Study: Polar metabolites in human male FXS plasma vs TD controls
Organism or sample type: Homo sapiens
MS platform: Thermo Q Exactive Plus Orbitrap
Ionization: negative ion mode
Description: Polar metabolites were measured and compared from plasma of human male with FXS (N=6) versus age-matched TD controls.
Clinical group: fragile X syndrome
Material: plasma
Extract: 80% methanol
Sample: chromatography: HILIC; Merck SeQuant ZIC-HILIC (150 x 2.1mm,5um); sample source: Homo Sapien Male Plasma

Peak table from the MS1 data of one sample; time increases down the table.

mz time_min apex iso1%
277.184 8.35 7.9e4 -
235.073 8.35 7.7e4 -
140.034 8.35 7.7e4 -
238.072 8.35 7.4e4 -
254.067 8.35 1.8e5 -
267.066 8.35 8.0e4 -
670.560 8.37 7.1e4 -
250.039 8.37 7.1e4 -
447.038 8.38 2.2e5 22
291.246 8.38 1.7e5 -
545.106 8.40 2.6e5 -
171.138 8.40 1.3e5 -
157.061 8.40 1.0e5 -
617.275 8.40 7.3e4 -
475.100 8.42 2.1e5 -
603.260 8.42 7.2e4 -
88.039 8.44 8.4e5 -
291.110 8.44 2.3e5 -
285.041 8.44 1.4e5 -
329.092 8.45 2.5e5 -
462.068 8.45 2.3e5 -
328.976 8.45 1.8e5 -
105.045 8.47 8.7e5 -
291.034 8.47 3.5e5 -
257.045 8.47 1.3e5 -
151.039 8.47 1.1e5 -
674.044 8.47 1.4e5 -
164.003 8.49 8.7e5 -
168.006 8.49 3.4e5 -
513.023 8.49 3.3e5 -
212.959 8.49 2.5e5 -
332.028 8.49 4.6e5 -
274.076 8.49 2.3e5 -
228.042 8.49 1.7e5 -
311.020 8.51 9.0e5 -
72.771 8.51 7.1e5 -
290.926 8.51 5.1e5 -
283.025 8.51 4.5e5 -
73.230 8.51 4.2e5 -
681.051 8.51 4.0e5 -
73.342 8.51 4.0e5 -
164.939 8.51 3.8e5 -
973.128 8.51 3.4e5 -
169.975 8.51 2.5e5 -
316.053 8.51 2.2e5 -
77.296 8.51 1.9e5 -
257.022 8.51 1.9e5 -
125.984 8.51 1.8e5 -
725.063 8.51 1.5e5 -
226.974 8.51 1.3e5 -
244.001 8.52 5.6e5 -
348.004 8.52 4.5e5 -
670.058 8.52 2.3e5 52
256.002 8.54 6.6e5 -
203.103 8.54 4.0e5 -
272.033 8.54 3.5e5 -
228.990 8.54 3.2e5 -
71.456 8.54 2.0e5 -
240.043 8.54 1.9e5 -
699.019 8.54 1.7e5 -
254.993 8.54 7.2e5 -
662.071 8.54 6.8e5 -
486.562 8.54 6.1e5 76
329.532 8.54 5.6e5 -
256.014 8.54 5.1e5 -
621.122 8.54 4.9e5 -
269.009 8.54 4.5e5 -
233.078 8.54 1.7e5 -
82.028 8.56 9.0e5 -
88.039 8.56 7.3e5 -
496.046 8.56 6.9e5 36
82.258 8.56 6.1e5 -
369.061 8.56 5.5e5 -
816.602 8.56 4.7e5 -
159.113 8.56 4.6e5 -
187.072 8.56 4.2e5 -
133.051 8.56 4.2e5 -
289.068 8.56 3.9e5 -
329.224 8.56 3.8e5 -
129.031 8.56 2.7e5 -
237.980 8.56 2.1e5 -
283.016 8.56 1.8e5 -
267.030 8.56 1.6e5 -
698.019 8.56 6.7e5 -
337.021 8.56 6.2e5 -
369.010 8.56 3.5e5 -
352.015 8.56 1.7e5 -
157.021 8.58 7.5e5 -
156.523 8.58 7.1e5 -
157.097 8.58 4.2e5 -
505.039 8.58 3.4e5 -
97.180 8.58 2.2e5 -
137.035 8.58 2.0e5 -
243.030 8.58 1.1e5 -
667.058 8.59 2.3e5 -
328.987 8.59 2.0e5 -
285.041 8.59 2.0e5 -
123.042 8.61 4.7e5 -
290.921 8.61 3.2e5 -
165.509 8.61 2.6e5 -
